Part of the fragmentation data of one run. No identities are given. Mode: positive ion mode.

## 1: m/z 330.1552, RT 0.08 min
VS (above 50% of base peak): 186.020, 270.061
S (15-50%): 145.080, 206.923, 217.142, 244.897, 256.064, 288.700, 293.917, 312.344, 313.200
M (4-15%): 168.186, 215.085, 238.151, 248.191, 251.830, 258.066, 268.313, 271.147, 272.036, 272.999, 294.935

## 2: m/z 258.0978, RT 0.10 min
VS (above 50% of base peak): 240.072, 241.233
S (15-50%): 172.967, 175.822, 186.023, 217.938, 223.025
M (4-15%): 56.904, 169.216, 172.022, 181.174, 183.158, 184.116, 195.115, 199.931, 212.085, 213.178, 214.113, 215.227, 215.884

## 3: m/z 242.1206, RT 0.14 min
VS (above 50% of base peak): 156.947, 182.122, 199.889, 224.161, 225.148
S (15-50%): 67.067, 136.005, 145.043, 152.137, 165.192, 182.885, 207.130, 210.174
M (4-15%): 142.156, 154.185, 170.017, 189.172, 196.132, 214.254

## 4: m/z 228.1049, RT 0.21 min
VS (above 50% of base peak): 193.082, 210.091, 211.125
S (15-50%): 175.215
M (4-15%): 88.102, 95.100, 99.095, 123.134, 157.050, 185.173, 186.235, 200.220

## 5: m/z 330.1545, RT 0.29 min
VS (above 50% of base peak): 186.092
S (15-50%): 145.143, 207.119, 213.240, 244.876, 256.161, 258.130, 270.146, 311.956, 313.234
M (4-15%): 107.954, 185.219, 209.927, 237.296, 238.239, 253.077, 271.331, 277.024, 288.915, 293.251, 310.860, 321.103

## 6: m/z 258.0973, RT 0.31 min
VS (above 50% of base peak): 198.109, 240.132, 241.136
S (15-50%): 165.126, 168.106, 189.933, 198.982, 199.939, 212.193, 216.126, 223.122, 230.172
M (4-15%): 81.082, 82.112, 83.037, 172.183, 174.104, 184.120, 195.065, 217.027, 231.160

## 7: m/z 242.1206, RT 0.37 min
VS (above 50% of base peak): 224.152, 225.053
S (15-50%): 80.966, 182.173, 184.141, 200.073, 201.115
M (4-15%): 71.902, 88.099, 118.838, 123.122, 168.102, 170.017, 183.070, 188.085, 197.819, 198.943, 207.061, 215.075, 218.935

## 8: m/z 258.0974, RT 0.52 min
VS (above 50% of base peak): 240.122, 241.194
S (15-50%): 186.014, 196.946, 216.021, 216.948, 222.166, 239.255
M (4-15%): 112.082, 135.034, 158.928, 168.199, 173.016, 179.985, 190.011, 198.100, 200.008, 212.009, 218.088, 226.156, 232.858, 249.012

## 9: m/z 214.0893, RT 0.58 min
VS (above 50% of base peak): 158.110, 196.249
S (15-50%): 93.077, 110.014, 128.951, 156.079, 168.092, 173.070, 173.853, 195.215, 197.199
M (4-15%): 112.094, 123.147, 131.096, 152.098, 155.116, 157.110, 186.220, 197.831, 210.868

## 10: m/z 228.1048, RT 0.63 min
VS (above 50% of base peak): 193.141, 211.270
S (15-50%): 164.990, 170.050, 175.086, 210.115
M (4-15%): 137.173, 156.933, 168.096, 169.124, 170.967, 199.181

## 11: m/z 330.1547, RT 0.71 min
VS (above 50% of base peak): 186.073, 269.779
S (15-50%): 145.188, 207.085, 210.919, 244.917, 258.034, 312.174, 313.173
M (4-15%): 169.082, 187.127, 206.092, 209.010, 227.975, 232.128, 250.888, 252.877, 287.967, 291.994, 293.168, 294.089, 294.962

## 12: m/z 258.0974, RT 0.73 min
VS (above 50% of base peak): 241.152
S (15-50%): 184.168, 194.858, 199.001, 200.043, 216.982, 240.118
M (4-15%): 106.098, 118.100, 129.100, 135.163, 143.115, 185.101, 188.027, 198.047, 201.173, 202.204, 204.205, 223.205, 228.009, 230.172

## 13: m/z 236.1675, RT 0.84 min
VS (above 50% of base peak): 104.063
S (15-50%): 171.157, 218.143
M (4-15%): 159.043

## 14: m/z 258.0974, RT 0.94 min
VS (above 50% of base peak): 240.117, 241.080
S (15-50%): 164.986, 199.207, 200.024, 216.820
M (4-15%): 57.018, 74.009, 81.026, 83.028, 122.095, 137.004, 156.006, 159.189, 168.035, 172.913, 195.075, 197.223, 212.109, 214.100, 216.092, 223.118

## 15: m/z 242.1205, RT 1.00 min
VS (above 50% of base peak): 80.973, 182.128, 200.068, 225.217
S (15-50%): 83.024, 198.196, 201.047, 206.227, 212.152, 214.015
M (4-15%): 124.109, 133.130, 142.128, 157.069, 172.171, 183.200, 185.170, 186.180

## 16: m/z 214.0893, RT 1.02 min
VS (above 50% of base peak): 196.098, 197.220
S (15-50%): 130.087, 158.021, 161.104, 172.984, 177.011, 179.198
M (4-15%): 96.105, 159.157

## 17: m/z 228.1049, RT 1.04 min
VS (above 50% of base peak): 193.231, 211.231
S (15-50%): 175.153, 210.115
M (4-15%): 88.096, 128.936, 140.185, 164.103, 164.893, 181.155, 184.227, 186.216, 192.087

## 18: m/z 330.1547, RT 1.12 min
VS (above 50% of base peak): 186.097
S (15-50%): 207.160, 240.181, 245.016, 255.248, 269.897, 270.914, 271.969, 288.908, 294.094, 312.147, 313.005
M (4-15%): 135.900, 162.904, 165.052, 187.150, 238.285, 251.226, 258.158, 267.271, 273.019, 288.178

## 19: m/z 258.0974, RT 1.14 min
VS (above 50% of base peak): 240.179, 241.152
S (15-50%): 157.955, 177.978, 198.204, 199.156, 199.933, 213.198, 216.984
M (4-15%): 144.105, 156.039, 184.131, 187.092, 188.243, 220.070, 223.861, 227.193

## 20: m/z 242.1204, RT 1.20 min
VS (above 50% of base peak): 80.980, 182.097, 224.168
S (15-50%): 125.164, 144.160, 157.163, 196.239, 198.088, 200.164, 225.265
M (4-15%): 87.047, 106.077, 186.217, 199.106, 215.910, 230.908

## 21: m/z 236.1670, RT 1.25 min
VS (above 50% of base peak): 104.035
M (4-15%): 159.121, 171.074, 218.102

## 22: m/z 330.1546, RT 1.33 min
VS (above 50% of base peak): 186.096, 244.985, 312.232, 313.165
S (15-50%): 207.159, 252.079, 256.195, 270.013, 270.871, 272.018, 291.954, 294.010
M (4-15%): 182.040, 209.037, 219.229, 253.250, 255.210, 286.137, 288.013, 288.884, 293.166, 314.100

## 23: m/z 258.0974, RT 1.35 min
VS (above 50% of base peak): 240.039, 241.192
S (15-50%): 172.965, 184.114, 198.066, 199.847, 213.957
M (4-15%): 71.940, 104.103, 153.200, 154.968, 157.023, 181.084, 198.988, 214.879, 217.207, 217.911, 222.027, 224.195, 228.079, 228.953, 230.213

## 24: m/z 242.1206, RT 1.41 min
VS (above 50% of base peak): 196.154, 224.079
S (15-50%): 81.090, 200.165
M (4-15%): 151.191, 156.969, 178.074, 184.044, 218.906

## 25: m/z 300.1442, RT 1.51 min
VS (above 50% of base peak): 282.270, 283.243
S (15-50%): 241.056, 258.862, 272.181
M (4-15%): 106.086, 111.101, 168.112, 172.004, 186.206, 192.235, 199.176, 215.241, 220.118, 226.198, 241.984, 246.210, 254.114, 255.781, 258.156, 259.978, 263.828

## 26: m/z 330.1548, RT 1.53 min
VS (above 50% of base peak): 330.157
M (4-15%): 145.085, 186.097, 270.015, 272.101, 312.112, 313.029
W (below 4%): 207.206, 211.064, 212.083, 238.103, 244.893, 255.215, 256.249, 258.162, 260.953, 271.034, 286.031, 287.974, 288.970, 294.899, 307.695

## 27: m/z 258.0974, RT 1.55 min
VS (above 50% of base peak): 197.987, 199.985, 212.127, 241.093
S (15-50%): 122.100, 177.098, 198.943, 202.110, 216.183, 216.961, 230.232, 234.936
M (4-15%): 59.081, 114.060, 129.019, 158.068, 178.034, 190.079, 196.069, 238.963, 241.942

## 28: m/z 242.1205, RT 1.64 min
VS (above 50% of base peak): 182.142, 224.168
S (15-50%): 80.991, 154.078, 183.096, 184.145, 197.912, 200.953, 225.154
M (4-15%): 126.064, 157.188, 164.034, 179.019, 200.160, 206.101, 214.258, 233.035

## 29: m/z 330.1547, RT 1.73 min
VS (above 50% of base peak): 330.154
S (15-50%): 186.015
M (4-15%): 244.968, 270.115, 270.964, 272.242, 312.115, 313.046
W (below 4%): 145.130, 156.026, 187.109, 207.063, 211.138, 222.164, 227.055, 256.278, 258.082, 265.098, 268.296, 294.073, 302.836, 309.132

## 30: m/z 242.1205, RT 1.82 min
VS (above 50% of base peak): 225.138
S (15-50%): 81.012, 166.101, 168.102, 182.203, 183.183, 200.070, 200.813, 212.069, 219.142, 224.085
M (4-15%): 129.146, 142.187, 156.062, 170.121, 198.976, 208.144

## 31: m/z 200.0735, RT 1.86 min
VS (above 50% of base peak): 182.113
S (15-50%): 141.064, 159.019, 183.191
M (4-15%): 139.962, 177.124

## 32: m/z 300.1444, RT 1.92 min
VS (above 50% of base peak): 282.187, 283.184
S (15-50%): 240.965, 242.104, 254.108
M (4-15%): 81.044, 106.018, 149.946, 168.125, 170.175, 205.167, 214.860, 216.038, 219.092, 229.161, 232.029, 257.004, 258.044, 270.026, 272.169, 275.097, 278.021

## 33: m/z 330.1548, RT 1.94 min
VS (above 50% of base peak): 186.123, 312.248
S (15-50%): 145.165, 187.084, 207.181, 210.987, 238.149, 244.891, 256.097, 270.027, 270.991, 271.991, 273.085, 313.158
M (4-15%): 129.056, 251.145, 254.091, 258.095, 268.299, 283.254, 294.029, 297.998

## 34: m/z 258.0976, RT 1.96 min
VS (above 50% of base peak): 240.079, 241.103
S (15-50%): 108.936, 176.026, 183.074, 185.160, 186.066, 195.179, 215.051, 220.062, 228.026
M (4-15%): 131.087, 139.085, 158.103, 167.901, 198.222, 199.171, 201.158, 212.272, 213.230, 233.030, 234.182

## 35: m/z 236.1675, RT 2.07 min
VS (above 50% of base peak): 104.072
S (15-50%): 218.161
M (4-15%): 159.052

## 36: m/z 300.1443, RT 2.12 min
VS (above 50% of base peak): 300.142
M (4-15%): 282.143, 283.210
W (below 4%): 168.107, 169.041, 173.204, 181.114, 184.174, 185.165, 212.936, 225.188, 229.181, 233.050, 238.116, 241.066, 242.096, 254.192, 258.046, 264.264, 265.234, 276.932, 281.192

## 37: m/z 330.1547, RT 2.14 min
VS (above 50% of base peak): 186.049, 312.232
S (15-50%): 145.075, 258.058, 270.211, 313.188
M (4-15%): 118.044, 124.047, 143.068, 148.091, 157.142, 173.894, 196.195, 206.956, 213.003, 253.094, 254.143, 255.120, 256.310, 270.906, 286.185, 295.065

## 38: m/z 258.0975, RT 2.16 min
VS (above 50% of base peak): 240.171, 240.931
S (15-50%): 198.091
M (4-15%): 58.960, 142.039, 158.909, 186.132, 197.108, 199.239, 212.169, 235.028

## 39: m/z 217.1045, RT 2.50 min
VS (above 50% of base peak): 158.090, 199.113
S (15-50%): 129.119, 133.099, 155.140, 161.110, 173.046, 175.861, 189.144
M (4-15%): 111.130, 131.158, 135.105, 143.123, 147.185, 157.105, 159.130, 171.147, 175.104, 182.081, 200.121

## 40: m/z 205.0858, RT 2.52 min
VS (above 50% of base peak): 145.017, 164.921, 205.083
M (4-15%): 100.991, 148.150, 163.028, 163.881, 173.831

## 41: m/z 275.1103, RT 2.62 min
VS (above 50% of base peak): 243.120, 257.263
S (15-50%): 105.131, 151.096, 159.144, 162.960, 193.076, 217.083, 248.111
M (4-15%): 108.970, 129.079, 141.050, 155.100, 171.078, 175.115, 177.160, 185.066, 186.913, 189.943, 207.261, 233.082, 258.221

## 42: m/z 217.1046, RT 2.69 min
VS (above 50% of base peak): 155.049, 173.100, 199.088
S (15-50%): 157.992
M (4-15%): 109.100, 111.063, 129.096, 147.103, 154.199, 175.964, 185.226, 198.106, 200.148

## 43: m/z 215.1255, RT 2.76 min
VS (above 50% of base peak): 197.161
S (15-50%): 141.129, 155.131, 183.107, 187.169
M (4-15%): 89.098, 95.119, 123.050, 127.162, 128.140, 137.024, 153.185, 157.057, 170.988, 173.182, 197.953

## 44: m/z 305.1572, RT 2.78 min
VS (above 50% of base peak): 287.155
S (15-50%): 200.084, 220.928, 259.096, 273.222, 277.203, 288.235
M (4-15%): 151.170, 159.073, 177.034, 199.127, 205.201, 217.147, 220.019, 222.880, 247.962, 249.168, 255.060, 261.047, 261.885, 262.931, 296.202

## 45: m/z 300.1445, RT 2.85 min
VS (above 50% of base peak): 283.220, 300.141
S (15-50%): 282.173
M (4-15%): 240.183, 241.056, 242.176, 264.173, 268.205
W (below 4%): 152.071, 165.063, 166.072, 238.028, 270.043

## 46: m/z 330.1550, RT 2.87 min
VS (above 50% of base peak): 186.099, 270.121, 312.200, 313.261
S (15-50%): 145.088, 207.113, 242.093, 245.037, 248.065, 256.151, 257.809, 268.301, 271.048, 286.064, 295.083, 311.102
M (4-15%): 253.018, 254.057, 258.783, 272.338, 292.169, 293.900

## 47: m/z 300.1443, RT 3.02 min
VS (above 50% of base peak): 282.044, 283.247
S (15-50%): 203.080, 214.781, 240.302, 242.035
M (4-15%): 167.950, 176.037, 181.958, 184.105, 187.043, 188.092, 196.187, 212.878, 226.089, 246.954, 249.833, 255.242, 263.983, 270.165, 274.975, 276.718

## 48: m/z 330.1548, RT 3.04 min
VS (above 50% of base peak): 330.151
M (4-15%): 186.099, 270.163, 312.279, 313.241
W (below 4%): 187.195, 207.248, 209.253, 211.128, 213.245, 243.918, 245.030, 248.045, 249.109, 254.085, 256.276, 258.089, 285.759, 288.100, 300.226, 302.253, 315.262

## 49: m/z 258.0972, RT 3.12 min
VS (above 50% of base peak): 240.272, 241.119
S (15-50%): 95.888, 140.151, 226.236
M (4-15%): 103.111, 108.003, 113.972, 130.958, 132.141, 150.167, 168.116, 170.072, 174.024, 176.150, 186.004, 197.919, 199.813, 212.950, 216.969, 222.208, 231.023

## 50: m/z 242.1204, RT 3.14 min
VS (above 50% of base peak): 224.230
S (15-50%): 81.023, 182.111, 212.006, 225.221
M (4-15%): 114.086, 185.941, 197.198, 199.129, 206.134, 207.111, 210.041, 214.182

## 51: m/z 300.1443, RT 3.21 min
VS (above 50% of base peak): 282.139, 283.116
S (15-50%): 240.100, 242.069
M (4-15%): 82.109, 90.127, 148.012, 166.138, 168.123, 170.070, 199.113, 200.052, 200.962, 218.896, 226.271, 227.057, 241.024, 254.270, 255.928, 256.821, 264.231, 268.206

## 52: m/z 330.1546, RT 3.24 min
VS (above 50% of base peak): 186.128, 270.151, 312.298
S (15-50%): 207.130, 238.214, 258.129, 270.997, 272.092, 273.271, 313.092
M (4-15%): 145.114, 182.204, 199.179, 244.843, 252.959, 253.862, 255.981, 266.786, 268.050, 286.027, 288.896, 311.244

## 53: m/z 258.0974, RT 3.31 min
VS (above 50% of base peak): 240.192, 241.185
S (15-50%): 216.189, 226.259
M (4-15%): 76.080, 98.121, 104.036, 106.112, 143.124, 155.196, 155.965, 156.965, 174.139, 177.177, 184.228, 186.057, 190.197, 202.217, 212.112, 214.871, 216.931, 222.032

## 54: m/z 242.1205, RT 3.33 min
VS (above 50% of base peak): 211.871, 224.166
S (15-50%): 81.076, 123.025, 130.101, 140.100, 170.139, 182.146, 184.128, 186.104, 197.885, 200.132, 206.224, 207.160, 225.105, 232.788, 234.259
M (4-15%): 155.121, 159.013, 199.008, 200.927, 225.905

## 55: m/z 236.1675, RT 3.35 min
VS (above 50% of base peak): 104.068
S (15-50%): 218.177
M (4-15%): 159.106

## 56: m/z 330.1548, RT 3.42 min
VS (above 50% of base peak): 186.085, 270.235, 312.282
S (15-50%): 207.062, 244.926, 248.008, 251.917, 252.987, 254.183, 258.193, 269.276, 272.178, 285.874, 313.153
M (4-15%): 145.152, 164.850, 210.128, 232.006, 238.226, 251.003, 255.110, 288.952

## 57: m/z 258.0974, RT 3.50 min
VS (above 50% of base peak): 240.155, 241.167, 258.096
S (15-50%): 174.042, 198.169, 201.169, 212.187, 214.076, 226.210
M (4-15%): 125.041, 132.038, 144.126, 164.047, 168.131, 186.152, 199.067, 200.072, 217.981, 222.215, 223.203, 230.126, 231.067

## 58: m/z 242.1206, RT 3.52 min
VS (above 50% of base peak): 182.231, 224.147
S (15-50%): 157.091, 185.006, 196.228, 198.237, 200.032, 207.203, 212.097, 225.132
M (4-15%): 81.078, 113.004, 124.995, 184.128, 186.094, 194.002, 206.210, 210.141, 214.030

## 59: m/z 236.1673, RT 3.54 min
VS (above 50% of base peak): 104.076
M (4-15%): 159.172, 171.170, 218.165

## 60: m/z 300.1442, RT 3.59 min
VS (above 50% of base peak): 282.277, 283.330
S (15-50%): 241.093, 242.099, 254.220, 256.033, 257.128
M (4-15%): 95.118, 156.103, 168.108, 188.186, 200.119, 208.191, 216.953, 224.253, 225.233, 231.972, 234.074, 240.142, 245.278, 258.326, 260.814

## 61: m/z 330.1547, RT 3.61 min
VS (above 50% of base peak): 270.271, 312.158, 313.183
S (15-50%): 186.121, 245.103, 252.117, 252.940, 271.015
M (4-15%): 145.098, 169.221, 178.046, 207.175, 210.961, 224.225, 256.318, 258.066, 267.054, 268.142, 273.035, 286.308, 294.135, 298.251

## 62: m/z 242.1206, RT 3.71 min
VS (above 50% of base peak): 224.103, 225.034
S (15-50%): 182.107, 197.942, 201.061, 215.100
M (4-15%): 80.992, 105.076, 130.078, 156.157, 161.187, 165.176, 170.145, 196.162, 199.768, 206.180, 211.962

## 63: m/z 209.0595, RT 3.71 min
VS (above 50% of base peak): 209.060
M (4-15%): 100.112, 139.123, 182.191
W (below 4%): 149.023, 149.061, 191.107, 191.143

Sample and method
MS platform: LTQ Velos ETD
Sample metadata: method: lipidomics LC-MS/MS positive mode; run type: blank
Data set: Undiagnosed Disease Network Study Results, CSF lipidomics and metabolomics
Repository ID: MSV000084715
